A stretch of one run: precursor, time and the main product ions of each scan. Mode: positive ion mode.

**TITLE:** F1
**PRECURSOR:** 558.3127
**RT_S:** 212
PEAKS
70.063=7%
126.051=4%
167.113=2%
171.144=7%
195.107=4%
199.139=5%
263.132=84%
264.135=14%
360.182=100%
361.185=23%
362.188=3%

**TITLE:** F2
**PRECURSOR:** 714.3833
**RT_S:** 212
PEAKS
171.108=15%
185.087=12%
199.102=24%
227.096=90%
314.126=35%
326.162=52%
413.192=15%
457.253=100%
458.256=26%
484.227=16%
544.282=19%
583.293=36%
584.295=13%
714.384=21%

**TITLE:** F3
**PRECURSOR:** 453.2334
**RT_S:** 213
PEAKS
86.094=71%
102.052=52%
120.077=37%
157.057=59%
175.114=39%
199.066=47%
200.133=78%
216.092=64%
244.087=39%
253.160=48%
288.196=52%
305.153=58%
322.179=100%
435.259=79%

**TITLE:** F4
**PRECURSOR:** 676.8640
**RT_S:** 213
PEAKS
70.064=28%
129.098=37%
136.072=47%
159.087=22%
169.129=100%
181.093=20%
197.123=37%
229.148=25%
263.132=20%
279.126=63%
328.213=66%
338.125=48%
360.183=20%
409.196=24%

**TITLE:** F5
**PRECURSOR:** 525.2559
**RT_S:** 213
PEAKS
70.064=16%
72.078=3%
120.077=2%
136.072=39%
137.075=4%
142.119=3%
213.118=4%
217.127=3%
229.148=3%
235.138=14%
263.132=100%
264.134=17%
360.182=3%
426.189=3%

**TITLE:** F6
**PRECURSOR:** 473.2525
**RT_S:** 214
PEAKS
70.063=45%
127.083=31%
155.077=48%
217.127=12%
229.148=100%
230.151=17%
254.144=8%
342.193=15%
342.695=9%
382.245=11%
393.213=9%
410.239=26%
439.264=13%
467.258=17%

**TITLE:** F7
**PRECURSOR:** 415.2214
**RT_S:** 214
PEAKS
70.063=29%
86.094=11%
146.056=6%
159.087=10%
183.144=100%
184.147=11%
188.065=53%
189.068=7%
205.091=32%
206.094=5%
211.138=18%
318.172=19%
319.175=4%
415.223=4%

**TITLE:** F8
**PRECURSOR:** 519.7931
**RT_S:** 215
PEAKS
72.079=14%
86.094=48%
116.067=34%
127.083=14%
155.076=32%
159.108=100%
173.123=19%
185.159=73%
187.102=62%
201.117=22%
213.153=21%
219.127=34%
300.183=11%
410.240=14%

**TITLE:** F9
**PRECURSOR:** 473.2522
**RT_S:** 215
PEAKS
70.063=44%
112.083=8%
127.083=31%
155.077=48%
229.147=100%
230.150=17%
254.143=8%
342.193=14%
342.694=9%
382.245=11%
393.213=9%
410.239=26%
439.264=13%
467.258=18%

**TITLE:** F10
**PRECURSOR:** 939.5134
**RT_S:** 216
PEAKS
229.148=1%
410.239=2%
694.345=1%
826.432=1%
827.435=1%
922.493=1%
939.514=100%

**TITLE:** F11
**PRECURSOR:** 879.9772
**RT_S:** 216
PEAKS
169.129=3%
213.117=100%
214.120=11%
310.131=4%
312.182=5%
381.201=9%
409.195=29%
410.199=7%
480.267=10%
481.269=3%
508.261=51%
509.264=14%
607.326=38%
608.329=13%

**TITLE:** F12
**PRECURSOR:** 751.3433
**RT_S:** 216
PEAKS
136.071=14%
166.081=21%
169.128=16%
197.122=21%
233.121=27%
261.115=48%
263.131=77%
326.161=53%
360.181=33%
392.170=14%
461.225=18%
489.219=95%
490.222=27%
751.343=100%

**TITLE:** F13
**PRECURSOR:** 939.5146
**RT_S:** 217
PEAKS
229.148=1%
410.240=2%
694.345=1%
826.435=1%
922.489=1%
939.515=100%

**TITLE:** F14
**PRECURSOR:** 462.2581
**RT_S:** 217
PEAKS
70.064=48%
86.094=48%
136.072=100%
233.121=74%
235.138=36%
239.144=37%
261.116=44%
263.131=25%
402.202=18%
405.718=39%
406.220=29%
419.228=16%
434.228=27%
437.238=18%

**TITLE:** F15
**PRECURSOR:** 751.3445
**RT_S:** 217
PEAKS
136.072=15%
166.082=25%
169.129=18%
197.123=22%
233.122=29%
261.116=52%
263.132=83%
326.162=55%
360.182=36%
392.171=14%
461.226=20%
489.221=100%
490.224=29%
751.345=98%

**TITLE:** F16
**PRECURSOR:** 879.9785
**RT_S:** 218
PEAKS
169.129=3%
213.117=100%
214.120=12%
310.130=3%
312.182=6%
381.202=9%
409.197=29%
410.200=7%
480.268=9%
508.262=49%
509.265=15%
607.328=37%
608.332=13%
751.345=6%

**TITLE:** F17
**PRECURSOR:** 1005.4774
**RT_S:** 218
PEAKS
230.107=25%
261.116=3%
440.238=4%
497.258=6%
509.225=4%
566.245=4%
598.303=5%
613.317=4%
748.383=11%
749.385=4%
776.376=23%
777.380=11%
988.453=3%
1005.478=100%

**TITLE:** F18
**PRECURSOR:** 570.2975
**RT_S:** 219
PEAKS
84.079=17%
86.094=30%
127.083=20%
129.099=100%
136.072=24%
175.085=18%
226.149=16%
233.122=33%
256.137=18%
261.117=27%
284.131=20%
405.719=17%
512.268=16%
550.320=17%

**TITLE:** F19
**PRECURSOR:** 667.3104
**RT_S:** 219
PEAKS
70.063=24%
116.067=91%
167.077=31%
185.087=55%
217.128=82%
226.149=74%
227.097=100%
233.089=85%
245.119=44%
261.083=32%
326.162=25%
389.209=29%
537.273=25%
633.323=24%

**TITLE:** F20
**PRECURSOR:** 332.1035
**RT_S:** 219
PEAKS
119.046=45%
120.077=58%
123.041=59%
136.072=70%
147.041=22%
149.057=23%
151.035=46%
161.056=41%
168.059=40%
174.087=65%
202.080=100%
248.086=33%
286.100=68%
332.101=39%

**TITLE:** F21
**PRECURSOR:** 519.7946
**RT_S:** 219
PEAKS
70.063=34%
86.094=15%
116.067=18%
127.083=14%
155.077=34%
169.129=100%
170.131=15%
185.160=33%
197.123=39%
229.149=56%
263.132=12%
393.211=16%
410.241=15%
477.712=11%

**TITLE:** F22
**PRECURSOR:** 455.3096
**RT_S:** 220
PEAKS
70.063=14%
86.094=19%
183.144=4%
199.175=12%
227.169=3%
229.148=100%
230.151=14%
342.230=2%

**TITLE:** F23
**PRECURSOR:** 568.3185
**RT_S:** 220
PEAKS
70.063=16%
116.067=7%
127.083=4%
155.077=10%
169.129=100%
170.132=11%
197.123=50%
198.126=6%
310.204=6%
367.224=4%
393.213=5%
410.239=4%
556.271=4%
568.319=9%

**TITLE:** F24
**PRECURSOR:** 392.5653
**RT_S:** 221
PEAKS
70.063=22%
84.041=13%
86.095=40%
110.068=16%
119.046=18%
120.077=18%
129.062=14%
136.071=100%
173.124=10%
183.143=11%
195.108=13%
226.112=13%
229.147=12%
253.157=11%

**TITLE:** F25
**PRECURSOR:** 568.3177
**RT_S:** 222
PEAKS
70.063=18%
86.094=5%
116.067=8%
155.077=11%
169.128=100%
170.131=11%
197.122=48%
198.126=6%
310.203=6%
336.193=4%
367.223=4%
393.212=5%
410.238=4%
568.318=8%

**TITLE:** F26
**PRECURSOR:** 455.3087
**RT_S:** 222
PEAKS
70.064=14%
86.094=18%
183.144=5%
199.175=12%
211.138=3%
227.170=2%
229.148=100%
230.151=13%

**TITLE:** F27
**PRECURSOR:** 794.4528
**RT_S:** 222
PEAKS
226.112=11%
340.151=25%
425.238=14%
453.232=72%
454.234=18%
538.318=33%
539.320=10%
549.286=11%
566.312=83%
567.315=26%
651.399=14%
679.393=62%
680.397=26%
794.453=100%

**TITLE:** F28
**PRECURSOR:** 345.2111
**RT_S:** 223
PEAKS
70.063=20%
86.094=6%
110.068=100%
111.070=6%
138.062=7%
178.129=38%
183.144=6%
206.123=7%
223.149=76%
224.152=9%
229.148=16%
251.143=47%
252.146=6%
330.182=5%

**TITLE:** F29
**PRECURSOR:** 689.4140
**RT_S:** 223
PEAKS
110.068=15%
183.144=7%
211.138=9%
223.149=42%
224.152=5%
229.148=100%
230.151=13%
251.143=51%
252.146=8%
439.278=28%
440.282=8%
461.274=20%
462.277=6%
689.414=45%

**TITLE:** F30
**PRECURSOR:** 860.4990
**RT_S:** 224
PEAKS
129.098=4%
337.177=5%
408.248=6%
425.264=4%
436.243=19%
437.245=5%
450.258=5%
521.329=9%
549.323=43%
550.326=14%
717.445=4%
745.439=30%
746.441=13%
860.499=100%

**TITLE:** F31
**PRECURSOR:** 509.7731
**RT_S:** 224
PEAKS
70.064=35%
86.094=100%
133.057=62%
158.113=31%
183.107=33%
183.144=29%
200.134=25%
228.127=26%
239.144=37%
244.085=45%
265.159=30%
322.177=27%
360.213=28%
507.277=36%

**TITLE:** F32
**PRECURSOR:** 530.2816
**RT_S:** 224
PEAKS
70.063=10%
120.077=7%
127.083=32%
155.077=49%
156.080=4%
183.144=3%
217.127=6%
229.148=100%
230.151=13%
274.147=3%
284.131=7%
302.141=6%
376.212=4%
530.281=3%

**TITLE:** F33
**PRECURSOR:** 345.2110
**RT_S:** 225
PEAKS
70.063=23%
86.094=7%
110.068=100%
111.071=6%
138.062=7%
178.128=39%
183.144=7%
206.122=7%
223.149=72%
224.151=9%
229.147=13%
251.143=43%
252.146=5%
330.183=5%

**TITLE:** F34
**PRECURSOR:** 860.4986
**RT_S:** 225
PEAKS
129.098=5%
337.177=5%
408.249=6%
425.263=4%
436.242=20%
437.246=5%
450.257=5%
521.329=9%
549.323=44%
550.326=14%
717.444=4%
745.439=29%
746.442=13%
860.499=100%

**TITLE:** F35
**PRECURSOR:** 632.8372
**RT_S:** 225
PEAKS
70.063=32%
86.094=35%
116.067=70%
155.077=35%
169.128=74%
181.092=67%
197.122=50%
199.102=83%
209.086=100%
227.096=57%
280.157=76%
308.152=38%
326.161=37%
393.236=45%

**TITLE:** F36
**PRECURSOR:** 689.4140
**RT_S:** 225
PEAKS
110.068=16%
183.144=8%
211.137=11%
223.149=41%
224.153=7%
229.148=100%
230.151=12%
251.143=52%
252.146=8%
263.133=6%
439.278=24%
440.283=7%
461.273=15%
689.414=38%

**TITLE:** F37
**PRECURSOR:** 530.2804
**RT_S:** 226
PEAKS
70.063=10%
120.077=9%
127.082=33%
128.086=3%
155.077=50%
156.080=4%
183.143=3%
217.127=6%
229.148=100%
230.150=13%
274.147=4%
284.130=6%
302.141=6%
376.212=4%

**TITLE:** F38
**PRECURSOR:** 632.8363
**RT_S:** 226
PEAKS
70.063=47%
116.067=49%
169.128=72%
181.091=57%
197.122=51%
199.102=83%
209.086=93%
217.127=100%
227.096=74%
245.121=37%
280.157=71%
308.150=38%
326.162=37%
393.237=38%

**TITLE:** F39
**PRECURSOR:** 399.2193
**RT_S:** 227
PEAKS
70.063=48%
84.042=36%
86.094=20%
116.067=100%
120.077=77%
126.051=28%
169.128=44%
195.107=38%
197.122=55%
217.127=80%
227.096=37%
245.121=64%
294.172=25%
342.170=70%

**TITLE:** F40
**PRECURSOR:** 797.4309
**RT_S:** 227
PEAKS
169.128=21%
197.122=30%
342.171=14%
441.236=15%
455.252=24%
554.317=36%
555.318=16%
583.306=34%
584.307=13%
682.371=71%
683.374=33%
698.366=50%
699.369=22%
797.432=100%

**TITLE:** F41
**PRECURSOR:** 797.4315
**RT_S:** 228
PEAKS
169.128=21%
197.123=28%
342.171=15%
441.235=15%
455.251=24%
554.317=35%
555.319=17%
583.307=34%
584.309=13%
682.371=69%
683.375=33%
698.366=50%
699.369=22%
797.432=100%

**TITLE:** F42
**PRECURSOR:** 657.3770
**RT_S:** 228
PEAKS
169.128=2%
171.144=7%
195.107=3%
197.122=4%
199.138=15%
263.131=40%
264.134=7%
298.203=3%
360.181=100%
361.184=26%
362.186=3%
395.253=3%
459.246=5%
657.377=3%

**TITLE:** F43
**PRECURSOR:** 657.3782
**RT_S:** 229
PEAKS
70.063=3%
169.129=3%
171.144=9%
195.107=3%
197.123=5%
199.138=18%
263.132=47%
264.135=8%
298.204=4%
360.182=100%
361.185=28%
362.187=3%
459.247=6%
657.379=3%

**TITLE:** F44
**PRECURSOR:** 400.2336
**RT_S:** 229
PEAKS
70.063=67%
86.094=17%
112.083=23%
120.077=19%
142.094=28%
155.077=18%
157.104=18%
169.104=33%
183.144=17%
186.130=15%
197.098=31%
214.124=100%
217.128=23%
311.174=23%

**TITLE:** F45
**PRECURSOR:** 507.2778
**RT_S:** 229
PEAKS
86.094=14%
112.084=15%
115.083=11%
120.078=9%
129.099=8%
158.090=11%
158.113=82%
175.114=16%
186.107=20%
305.152=30%
342.203=9%
360.214=85%
361.217=17%
507.278=100%

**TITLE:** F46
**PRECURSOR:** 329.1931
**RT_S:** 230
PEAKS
70.063=41%
72.079=34%
98.057=4%
120.077=33%
166.081=7%
169.129=15%
171.144=100%
172.147=11%
197.123=13%
199.139=69%
200.142=7%
263.132=27%
280.194=7%
298.204=8%

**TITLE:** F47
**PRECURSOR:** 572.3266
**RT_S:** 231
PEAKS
70.063=11%
120.077=8%
126.051=8%
169.128=33%
197.122=29%
217.127=19%
245.121=17%
279.162=15%
360.181=8%
376.212=33%
377.215=8%
473.262=100%
474.265=30%
572.327=13%

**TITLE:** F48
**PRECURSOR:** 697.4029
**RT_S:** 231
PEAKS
225.091=13%
226.076=13%
229.148=35%
243.101=82%
311.162=20%
328.188=13%
338.172=21%
339.157=21%
356.182=100%
357.185=19%
451.253=12%
469.263=40%
470.266=11%
697.403=11%

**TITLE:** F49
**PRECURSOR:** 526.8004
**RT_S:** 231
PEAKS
70.063=16%
86.094=17%
129.098=8%
155.077=12%
169.129=8%
183.144=6%
229.148=100%
230.150=14%
240.151=8%
313.684=8%
393.214=6%
410.239=8%
441.749=6%
523.318=5%

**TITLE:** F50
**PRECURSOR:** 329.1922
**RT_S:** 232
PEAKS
70.063=31%
72.078=28%
120.077=32%
166.081=7%
169.127=16%
171.144=100%
172.148=11%
197.123=11%
199.138=90%
200.140=10%
263.131=26%
264.138=7%
280.193=8%
298.204=6%

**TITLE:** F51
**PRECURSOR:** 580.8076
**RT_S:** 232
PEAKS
70.063=14%
72.079=14%
120.077=20%
141.097=18%
169.092=23%
171.143=100%
175.113=19%
199.137=90%
217.126=55%
227.095=31%
245.120=26%
324.169=22%
326.160=20%
446.226=19%

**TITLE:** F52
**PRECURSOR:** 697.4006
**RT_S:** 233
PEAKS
86.094=16%
129.098=31%
136.071=13%
225.091=14%
226.074=14%
229.147=40%
243.100=89%
311.161=20%
338.172=23%
339.156=20%
356.181=100%
357.183=18%
451.250=13%
469.261=38%

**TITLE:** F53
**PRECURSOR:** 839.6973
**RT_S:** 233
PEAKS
86.093=13%
129.098=48%
197.122=13%
200.133=24%
228.127=53%
229.147=100%
230.106=25%
230.147=20%
279.125=45%
296.187=13%
341.207=48%
342.224=23%
569.346=25%
583.304=13%

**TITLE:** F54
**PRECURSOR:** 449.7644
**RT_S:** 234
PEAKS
70.063=74%
86.094=24%
132.097=24%
155.076=26%
183.143=55%
239.143=93%
240.149=35%
256.168=42%
265.158=100%
296.162=29%
313.188=65%
313.683=50%
314.187=32%
327.679=24%

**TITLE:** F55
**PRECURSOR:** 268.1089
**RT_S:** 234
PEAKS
85.026=10%
96.077=11%
110.092=20%
136.071=5%
138.087=100%
151.034=39%
164.065=36%
169.043=7%
180.095=7%
182.076=60%
184.091=18%
222.105=77%
223.108=9%
268.109=15%

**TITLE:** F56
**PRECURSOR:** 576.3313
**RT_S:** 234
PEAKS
70.063=18%
86.094=18%
169.128=21%
185.159=62%
197.122=16%
213.153=20%
217.126=13%
229.147=100%
230.150=14%
376.210=12%
377.214=17%
473.260=15%
474.263=57%
475.266=13%

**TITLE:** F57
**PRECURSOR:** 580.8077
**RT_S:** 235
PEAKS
70.063=32%
72.078=22%
86.094=36%
120.076=21%
129.098=46%
136.071=24%
155.076=21%
171.143=31%
185.159=51%
186.162=20%
199.137=21%
217.127=21%
229.147=100%
230.150=42%

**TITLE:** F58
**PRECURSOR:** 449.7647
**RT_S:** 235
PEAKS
70.063=91%
86.094=32%
155.077=27%
183.143=64%
217.127=31%
239.143=99%
240.149=36%
256.168=44%
265.158=100%
296.163=30%
313.188=65%
313.683=47%
314.186=29%
430.242=35%

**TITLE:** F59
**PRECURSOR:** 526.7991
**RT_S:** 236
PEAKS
70.063=56%
127.082=33%
155.076=63%
183.143=98%
211.137=33%
342.193=80%
342.694=36%
356.189=26%
390.717=73%
391.219=38%
404.714=100%
405.215=55%
410.238=45%
467.257=35%

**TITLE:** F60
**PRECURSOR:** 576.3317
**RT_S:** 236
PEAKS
70.063=19%
86.094=20%
169.128=25%
185.159=61%
197.122=17%
213.153=18%
217.126=13%
229.147=100%
230.150=13%
376.210=13%
377.214=18%
473.261=16%
474.263=63%
475.266=16%

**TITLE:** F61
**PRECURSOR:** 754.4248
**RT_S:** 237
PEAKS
169.128=10%
197.122=24%
263.130=24%
296.187=43%
297.190=7%
360.180=100%
361.183=28%
367.258=7%
393.237=4%
395.252=18%
396.255=5%
459.245=5%
492.302=7%
754.425=25%

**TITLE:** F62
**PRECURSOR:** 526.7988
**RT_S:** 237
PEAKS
70.063=63%
127.082=37%
155.076=68%
183.143=100%
211.137=38%
342.192=83%
342.225=26%
342.693=36%
390.717=69%
391.219=35%
404.714=88%
405.216=48%
410.237=50%
467.257=36%

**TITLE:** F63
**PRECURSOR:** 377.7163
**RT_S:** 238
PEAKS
70.063=23%
169.128=76%
170.131=8%
171.143=4%
184.133=6%
195.106=4%
197.122=100%
198.125=12%
263.131=14%
294.171=8%
296.187=57%
297.191=9%
365.242=3%
367.258=6%

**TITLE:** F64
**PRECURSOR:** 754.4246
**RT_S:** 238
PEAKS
169.128=10%
197.122=24%
263.130=23%
296.187=41%
297.190=7%
360.180=100%
361.183=26%
367.258=6%
393.237=4%
395.252=17%
396.255=4%
459.245=5%
492.302=6%
754.425=22%

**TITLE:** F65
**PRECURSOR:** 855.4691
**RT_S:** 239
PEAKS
197.122=5%
263.130=13%
296.187=6%
298.166=16%
360.180=100%
361.183=23%
369.237=5%
397.231=35%
398.234=8%
459.245=6%
468.302=7%
496.297=42%
497.300=12%
855.470=28%

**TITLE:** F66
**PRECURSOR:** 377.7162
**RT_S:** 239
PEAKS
70.063=24%
169.128=75%
170.130=7%
171.143=3%
184.134=6%
195.106=4%
197.122=100%
198.125=11%
263.131=14%
294.172=8%
296.187=57%
297.190=9%
365.243=3%
367.259=5%

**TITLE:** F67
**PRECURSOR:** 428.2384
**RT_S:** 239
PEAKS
70.063=48%
72.079=15%
169.128=36%
171.107=39%
197.122=56%
199.101=64%
263.130=55%
280.156=20%
296.187=37%
298.166=100%
299.169=18%
369.237=18%
397.231=66%
398.234=17%

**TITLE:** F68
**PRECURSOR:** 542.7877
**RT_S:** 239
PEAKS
70.063=14%
119.078=12%
169.128=21%
197.122=37%
230.106=31%
263.130=100%
264.133=19%
296.187=24%
298.167=14%
331.151=16%
360.180=74%
361.183=18%
395.252=6%
397.231=9%

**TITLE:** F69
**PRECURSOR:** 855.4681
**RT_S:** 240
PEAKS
263.130=13%
296.187=6%
298.166=17%
360.180=100%
361.183=22%
369.238=5%
397.231=35%
398.234=8%
459.245=6%
468.302=7%
478.286=5%
496.297=41%
497.299=12%
855.469=27%

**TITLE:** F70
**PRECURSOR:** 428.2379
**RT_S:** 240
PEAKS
70.063=47%
169.128=36%
171.107=39%
197.122=59%
199.101=63%
263.130=60%
280.157=17%
296.188=38%
298.166=100%
299.169=17%
360.178=15%
369.238=19%
397.231=70%
398.235=17%

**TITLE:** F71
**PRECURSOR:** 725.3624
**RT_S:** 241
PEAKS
136.071=12%
173.123=18%
201.117=60%
202.120=6%
235.137=4%
255.162=5%
261.114=5%
263.130=100%
264.133=18%
300.182=54%
301.184=9%
426.188=20%
427.191=5%
463.240=8%

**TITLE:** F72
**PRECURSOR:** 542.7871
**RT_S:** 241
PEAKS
70.063=16%
119.077=10%
126.051=7%
169.128=26%
197.121=36%
230.106=31%
263.130=100%
264.134=19%
296.187=30%
298.166=15%
331.150=15%
360.180=76%
361.183=16%
397.233=8%

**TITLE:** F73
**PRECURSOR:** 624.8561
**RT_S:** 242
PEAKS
70.063=17%
155.076=6%
169.128=100%
170.131=11%
197.122=56%
198.125=6%
229.147=44%
230.150=6%
310.202=8%
367.222=6%
393.212=4%
410.238=3%
622.008=7%
624.857=19%

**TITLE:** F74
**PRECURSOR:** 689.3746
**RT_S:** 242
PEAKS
70.063=17%
169.128=37%
181.091=15%
197.122=19%
199.101=26%
209.085=29%
227.095=21%
229.147=100%
230.150=13%
280.156=28%
308.151=14%
326.160=15%
393.235=16%
689.376=23%

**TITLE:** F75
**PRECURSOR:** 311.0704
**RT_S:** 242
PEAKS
92.046=24%
108.041=39%
125.054=4%
127.045=4%
154.056=11%
155.064=8%
156.006=42%
156.071=100%
157.074=5%
173.053=8%
218.016=8%
230.072=5%
245.095=13%
311.070=15%

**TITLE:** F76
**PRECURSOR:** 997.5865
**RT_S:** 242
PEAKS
239.142=1%
441.293=1%
512.278=1%
540.275=1%
898.522=1%
997.587=100%

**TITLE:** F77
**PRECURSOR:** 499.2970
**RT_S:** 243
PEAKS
70.063=70%
86.094=100%
183.143=67%
231.163=80%
239.143=85%
240.149=31%
256.168=42%
265.158=99%
296.162=36%
313.188=44%
313.683=62%
314.185=36%
327.680=70%
328.181=34%

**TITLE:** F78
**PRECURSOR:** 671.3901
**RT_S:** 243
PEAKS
120.077=4%
195.107=3%
199.138=3%
214.112=3%
217.126=6%
245.121=8%
279.161=7%
342.170=4%
360.180=5%
376.211=18%
377.214=4%
473.260=100%
474.263=30%
475.266=4%

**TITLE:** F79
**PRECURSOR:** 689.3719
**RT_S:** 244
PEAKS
70.063=30%
86.094=19%
169.128=100%
197.122=35%
199.101=20%
227.095=18%
229.147=52%
231.162=24%
263.130=23%
338.123=50%
404.714=57%
409.195=33%
437.189=39%
461.254=18%

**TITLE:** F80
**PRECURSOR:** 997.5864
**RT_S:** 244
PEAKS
239.143=1%
256.168=1%
441.291=1%
512.279=1%
540.276=1%
898.521=1%
997.588=100%

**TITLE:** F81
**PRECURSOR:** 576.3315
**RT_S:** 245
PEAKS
70.063=33%
86.094=45%
155.076=31%
183.143=49%
211.137=25%
231.163=60%
342.192=38%
356.189=19%
390.717=54%
391.218=26%
404.714=100%
405.215=52%
410.237=25%
447.257=23%

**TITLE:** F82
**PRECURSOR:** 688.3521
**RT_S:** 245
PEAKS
70.063=36%
116.067=21%
129.098=23%
169.128=100%
197.121=39%
217.126=23%
226.147=31%
227.095=33%
263.130=47%
338.123=49%
404.714=35%
409.195=29%
437.189=39%
453.232=22%

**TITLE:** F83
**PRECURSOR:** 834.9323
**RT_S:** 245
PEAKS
136.071=71%
169.128=22%
181.091=46%
197.122=23%
229.147=70%
275.094=19%
292.119=100%
293.122=18%
421.158=64%
422.160=15%
624.857=30%
625.358=25%
730.352=15%
834.932=73%

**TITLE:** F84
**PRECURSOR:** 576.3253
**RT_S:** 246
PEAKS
70.062=28%
86.093=40%
155.075=28%
183.141=47%
211.135=25%
231.160=54%
342.189=37%
356.186=18%
390.714=53%
391.215=26%
404.710=100%
405.211=49%
410.233=23%
447.253=24%

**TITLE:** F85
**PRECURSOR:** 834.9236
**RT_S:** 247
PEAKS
136.070=74%
169.126=27%
181.089=48%
197.120=25%
229.145=70%
258.097=15%
275.090=20%
292.117=100%
293.120=17%
421.154=61%
422.157=16%
624.850=27%
625.352=19%
834.926=52%

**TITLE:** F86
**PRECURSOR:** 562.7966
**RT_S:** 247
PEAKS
70.062=16%
86.094=6%
120.075=15%
171.142=41%
195.104=8%
199.136=43%
217.124=12%
245.103=100%
246.105=13%
342.166=27%
358.196=8%
427.252=10%
455.245=23%
472.273=7%

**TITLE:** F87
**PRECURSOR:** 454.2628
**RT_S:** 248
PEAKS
70.062=34%
86.092=29%
183.140=16%
198.114=13%
211.134=15%
226.108=54%
229.144=100%
230.147=14%
243.097=17%
339.187=15%
340.146=74%
341.149=14%
408.204=14%
425.230=22%

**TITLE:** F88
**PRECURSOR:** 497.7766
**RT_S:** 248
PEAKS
70.062=18%
86.092=18%
115.081=9%
173.120=56%
198.115=15%
226.108=65%
229.144=100%
230.147=14%
243.097=12%
340.146=92%
341.148=16%
425.230=20%
453.225=36%
454.227=10%

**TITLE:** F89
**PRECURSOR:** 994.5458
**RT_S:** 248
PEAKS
340.146=33%
453.224=52%
566.303=58%
567.305=18%
635.321=30%
636.313=20%
653.331=65%
654.334=24%
748.400=36%
749.392=30%
766.410=96%
767.413=42%
794.440=38%
994.548=100%

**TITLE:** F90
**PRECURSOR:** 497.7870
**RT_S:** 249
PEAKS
70.064=19%
86.094=20%
115.083=10%
173.124=55%
198.119=16%
226.113=69%
229.149=100%
230.151=14%
243.103=12%
340.153=93%
341.155=17%
425.240=19%
453.234=36%
454.236=10%

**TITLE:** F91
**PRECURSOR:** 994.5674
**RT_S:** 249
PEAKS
340.152=33%
453.233=52%
566.314=56%
567.317=18%
635.334=29%
636.325=20%
653.344=63%
654.347=24%
748.415=36%
749.407=29%
766.425=93%
767.428=39%
794.456=38%
994.567=100%

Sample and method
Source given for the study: food metagenome
MS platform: maXis
Preparation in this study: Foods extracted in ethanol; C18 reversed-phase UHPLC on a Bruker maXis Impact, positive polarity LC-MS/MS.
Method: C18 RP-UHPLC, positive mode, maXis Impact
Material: food
Dose: 1x dilution
Extract: ethanol
Study: FOOD Project - Plate 1
